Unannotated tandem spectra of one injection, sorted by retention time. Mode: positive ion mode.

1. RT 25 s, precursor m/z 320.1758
261.1221   999; 233.1263   458; 187.1440   246; 320.1735   213; 216.0996   151; 142.1216   117; 155.0789   108; 107.0473   96; 136.0733   93; 134.0589   79

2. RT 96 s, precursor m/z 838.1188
622.0302   999; 623.0319   215; 217.0969   194; 144.0790   179

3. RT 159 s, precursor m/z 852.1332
231.1125   999; 622.0309   687; 158.0965   297; 214.0863   249; 232.1169   227; 623.0339   102; 188.0713   91; 215.0871   43

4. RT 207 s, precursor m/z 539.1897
539.1875   999; 175.0368   295; 176.0395   46; 129.0994   29

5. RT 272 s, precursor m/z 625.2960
622.0289   999; 623.0320   266; 540.0045   116; 477.9885   45; 558.0181   43

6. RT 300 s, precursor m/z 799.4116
799.4084   999; 797.3987   58

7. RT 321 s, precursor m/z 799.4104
799.4099   999

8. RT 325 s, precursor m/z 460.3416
124.1108   999; 460.3429   581; 142.1209   572; 238.1439   133; 140.1054   117; 239.1490   98; 125.1131   70; 271.0903   50; 442.3306   47; 273.1111   43

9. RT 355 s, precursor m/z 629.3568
326.1729   999; 177.0542   283; 327.1762   190; 129.0531   48

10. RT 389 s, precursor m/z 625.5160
622.0286   999; 623.0328   270; 137.0584   242; 318.3000   154; 540.0048   133; 477.9877   48; 558.0162   48

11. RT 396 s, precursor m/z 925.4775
922.0093   999; 923.0131   312; 925.4773   100

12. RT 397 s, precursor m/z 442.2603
273.1109   999; 149.0592   556; 274.1154   172; 287.0912   156; 167.0691   143; 241.0847   53; 150.0594   50; 121.0621   46; 209.0569   46; 151.0721   43

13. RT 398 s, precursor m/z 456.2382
287.0910   999; 288.0938   173; 282.2767   141; 259.0931   103; 121.0638   90; 199.0764   60

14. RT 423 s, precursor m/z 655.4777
655.4781   999; 334.2356   84; 359.1888   42

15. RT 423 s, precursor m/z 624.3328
622.0292   999; 540.0054   117; 477.9898   52

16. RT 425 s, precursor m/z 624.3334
622.0291   999; 540.0062   110

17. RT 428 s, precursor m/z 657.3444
657.3458   999; 393.2237   643; 287.1104   164; 394.2275   109; 411.2332   47; 343.2260   35; 395.2314   27

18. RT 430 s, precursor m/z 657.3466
657.3463   999; 393.2247   657; 287.1095   220; 394.2285   159; 411.2348   73; 288.1153   31

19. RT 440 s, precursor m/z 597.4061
597.4033   999; 345.1957   156; 327.1842   142; 341.3063   97; 257.0811   75; 594.3588   41; 293.2105   41; 579.3943   33; 294.2122   32

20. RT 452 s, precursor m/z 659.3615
659.3621   999; 395.2392   537; 287.1108   194; 396.2436   131; 365.2677   93; 413.2497   57; 288.1125   47; 319.2265   23

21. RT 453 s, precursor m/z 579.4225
579.4226   999; 311.2167   33; 309.2090   30; 291.1904   28

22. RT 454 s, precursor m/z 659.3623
659.3610   999; 395.2406   502; 287.1087   164; 396.2435   121; 409.2555   87; 365.2680   48; 413.2498   34; 273.0938   25; 288.1134   23; 414.2560   21

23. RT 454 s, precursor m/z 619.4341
540.0049   999; 558.0164   394; 477.9887   363; 475.9923   218; 393.9697   168; 455.9867   166; 277.2164   138; 415.9730   126; 413.9771   123; 331.9513   97

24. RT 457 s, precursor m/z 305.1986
271.0959   999; 136.0512   592; 272.0994   158; 259.0958   129; 211.0746   87; 228.0769   81; 213.0540   58; 241.0856   52; 170.1531   42

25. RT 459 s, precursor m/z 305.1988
271.0959   999; 136.0509   724; 272.0991   246; 259.0957   161; 137.0585   126; 213.0545   114; 228.0784   106; 211.0761   103; 243.1011   78; 114.0901   70

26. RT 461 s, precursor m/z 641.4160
605.4390   999; 606.4422   382; 641.4156   237; 357.2307   92; 607.4451   65; 339.2199   60; 375.2415   54; 345.2385   46

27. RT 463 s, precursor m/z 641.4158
605.4393   999; 606.4426   377; 641.4150   272; 607.4428   68; 587.4288   49

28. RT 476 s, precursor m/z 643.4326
607.4537   999; 608.4591   331; 643.4301   218; 609.4604   81; 589.4402   51; 604.4321   49

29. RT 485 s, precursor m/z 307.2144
136.0514   999; 271.0962   684; 172.1687   488; 273.1127   341; 241.0845   295; 259.0953   217; 272.0999   147; 211.0740   124; 137.0598   121; 228.0776   108

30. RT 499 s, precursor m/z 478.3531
137.0579   999; 138.0626   186; 177.0524   184; 111.1159   51

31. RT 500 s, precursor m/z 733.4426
395.1505   999; 410.1631   659; 262.2528   268; 393.1354   190; 242.0584   163; 273.0705   138; 396.1516   130; 564.2982   122; 275.0919   114; 411.1695   107

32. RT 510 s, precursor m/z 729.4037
729.4045   999; 483.2915   111; 465.2831   62; 484.2970   31; 262.2521   28; 379.2818   26; 167.0331   24; 287.1088   22; 377.2684   16; 466.2836   15

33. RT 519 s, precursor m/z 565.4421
563.4268   999; 565.4435   889; 310.3093   385; 282.2791   255; 293.2086   153; 299.3060   101; 295.2234   82; 327.3341   80; 311.3107   79; 294.2124   51

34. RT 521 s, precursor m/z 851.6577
851.6596   999; 563.4300   36; 581.4417   23; 849.6449   15; 564.4310   13; 311.2219   7; 582.4376   6

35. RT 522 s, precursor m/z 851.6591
851.6608   999; 439.3028   262; 440.3071   41; 563.4263   32; 581.4355   27; 564.4301   14; 311.2222   13; 582.4502   11

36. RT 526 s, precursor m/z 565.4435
565.4445   999; 310.3114   375; 282.2785   263; 327.3369   69; 299.3075   64; 311.3123   60; 309.3255   59; 281.2909   42; 283.2781   39; 300.3112   26

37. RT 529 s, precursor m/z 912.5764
574.2795   999; 409.1654   799; 255.1002   549; 395.1478   496; 591.3065   481; 873.6389   468; 575.2827   385; 743.4301   378; 407.1490   355; 592.3090   248

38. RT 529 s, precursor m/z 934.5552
934.5565   999; 587.5464   20; 767.4206   17; 897.6517   17; 279.2295   16

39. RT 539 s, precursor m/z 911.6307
911.6362   999; 875.6592   471; 574.2804   260; 876.6635   235; 409.1644   214; 255.1019   195; 395.1489   187; 745.4393   118; 591.3068   111; 593.3230   94

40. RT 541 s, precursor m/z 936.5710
936.5708   999; 614.4402   31; 933.6125   30; 651.4636   26; 653.4637   24; 934.6149   22; 652.4715   20; 327.2228   19; 899.6531   17; 898.6435   15

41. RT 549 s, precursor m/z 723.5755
365.2660   999; 381.2974   929; 366.2703   230; 382.3016   190

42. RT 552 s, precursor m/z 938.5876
938.5893   999; 335.2581   111; 261.2234   32

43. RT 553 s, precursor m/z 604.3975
604.3987   999; 326.1734   30; 147.1159   20; 261.2213   19; 145.0996   12; 209.1303   12; 222.1519   11; 407.3099   11; 279.2301   11; 107.0811   11

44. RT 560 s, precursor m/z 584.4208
137.0585   999; 175.1481   140; 109.1021   115; 147.1155   111; 170.1549   105; 138.0618   95; 145.0997   90; 558.0168   81; 133.0987   75; 143.0890   71

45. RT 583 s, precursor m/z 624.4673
622.0287   999; 540.0057   115; 477.9901   48; 558.0170   42

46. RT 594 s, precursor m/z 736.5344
736.5337   999; 554.5129   9

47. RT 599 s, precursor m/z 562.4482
137.0588   999; 170.1543   149; 282.2793   107; 153.1259   78; 138.0619   76; 135.1169   55; 310.3080   42

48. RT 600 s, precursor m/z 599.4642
599.4638   999; 321.2398   209; 596.4349   116; 597.4506   84; 109.0997   61; 342.2067   54; 322.2477   53

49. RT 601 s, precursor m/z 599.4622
599.4648   999; 321.2412   138; 151.1112   111; 149.1314   93; 319.2274   88; 596.4320   83; 597.4398   80; 345.2358   77; 119.0870   67; 565.4842   59

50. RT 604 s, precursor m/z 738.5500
738.5508   999; 736.5392   10

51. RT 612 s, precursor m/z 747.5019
747.5023   999; 148.9952   21; 604.5471   18

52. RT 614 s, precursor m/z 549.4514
549.4493   999; 282.2763   25; 296.2593   18; 547.4348   15; 493.9965   13

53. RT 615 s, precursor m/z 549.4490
549.4499   999

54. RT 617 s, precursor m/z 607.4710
607.4700   999; 327.2280   551; 328.2310   146; 571.4340   53; 605.4387   32; 303.2274   31; 437.3593   26

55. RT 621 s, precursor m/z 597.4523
341.2079   999; 597.4501   962; 342.2140   220; 345.2380   145; 321.2442   132; 343.2242   74; 319.2240   47

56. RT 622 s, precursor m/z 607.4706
607.4695   999; 573.4490   270; 259.1654   139; 327.2292   69; 574.4482   66; 604.4949   23; 260.1692   22; 604.4410   19; 328.2253   18; 319.2225   18

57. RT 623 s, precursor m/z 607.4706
607.4695   999; 573.4481   482; 259.1660   160; 327.2311   90; 574.4556   80; 604.4444   30; 328.2278   26; 605.4721   25; 277.2177   23; 555.4396   23

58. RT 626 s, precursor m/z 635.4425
599.4654   999; 600.4706   314; 635.4388   157; 601.4681   52

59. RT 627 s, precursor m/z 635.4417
599.4655   999; 600.4716   413; 635.4468   127; 601.4648   56

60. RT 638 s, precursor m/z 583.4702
583.4702   999; 327.2294   522; 263.2384   168; 328.2272   114; 558.0175   100; 245.2271   67; 93.0699   66; 581.4390   58; 304.2659   51

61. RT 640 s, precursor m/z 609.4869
609.4855   999; 327.2282   704; 328.2325   124; 607.4742   116; 323.2513   67

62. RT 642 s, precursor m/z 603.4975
603.4962   999; 601.5255   467; 601.4804   253; 321.2365   140; 322.2399   57; 133.0983   44; 600.4762   42

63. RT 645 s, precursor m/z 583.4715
583.4696   999; 259.1691   197; 327.2285   135; 558.0189   72; 581.4507   65; 562.5173   63; 280.2628   53; 580.4763   36; 283.2807   35; 173.9876   33

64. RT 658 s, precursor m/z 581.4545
581.4561   999; 301.2052   93; 578.6604   80; 310.3087   53; 578.5064   52

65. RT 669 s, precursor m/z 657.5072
657.5079   999; 319.2257   126; 375.2519   65; 320.2328   22; 339.2897   18; 303.2301   12

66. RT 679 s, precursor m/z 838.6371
838.6402   999

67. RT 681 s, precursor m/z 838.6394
838.6382   999; 517.4689   12

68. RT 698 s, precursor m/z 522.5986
522.5984   999; 215.9949   41

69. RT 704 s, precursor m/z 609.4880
609.4875   999; 327.2322   321; 328.2289   80; 152.9675   51; 607.4603   49

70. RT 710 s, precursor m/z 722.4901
685.4359   999; 686.4391   278; 607.3942   112; 551.3290   111; 663.4501   88; 495.2608   82; 552.3311   45

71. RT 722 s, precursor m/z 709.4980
641.5115   999; 642.5153   366; 559.5204   187; 643.5216   145; 172.0105   46; 90.9756   42

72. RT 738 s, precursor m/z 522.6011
522.5977   999; 215.9974   109; 173.9864   60; 220.9485   51

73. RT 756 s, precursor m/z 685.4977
617.5124   999; 618.5134   370; 90.9759   86; 619.5183   72; 682.5651   70; 295.9026   47; 87.9761   45

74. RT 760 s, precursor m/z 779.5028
643.5272   999; 644.5301   466; 645.5339   103; 158.9639   64

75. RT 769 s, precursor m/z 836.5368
215.9988   999; 173.9869   721; 643.5338   115; 87.9763   76; 217.0040   70; 644.5374   47; 174.9880   43

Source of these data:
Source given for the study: food metagenome
MS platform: maXis
Study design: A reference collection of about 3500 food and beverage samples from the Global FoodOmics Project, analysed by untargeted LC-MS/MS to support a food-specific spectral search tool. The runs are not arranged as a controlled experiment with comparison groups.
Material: food and beverage
Extract: ethanol
Method: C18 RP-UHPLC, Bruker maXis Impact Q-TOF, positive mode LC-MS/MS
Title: Global Foodomics dataset 3500
Tags: food
Repository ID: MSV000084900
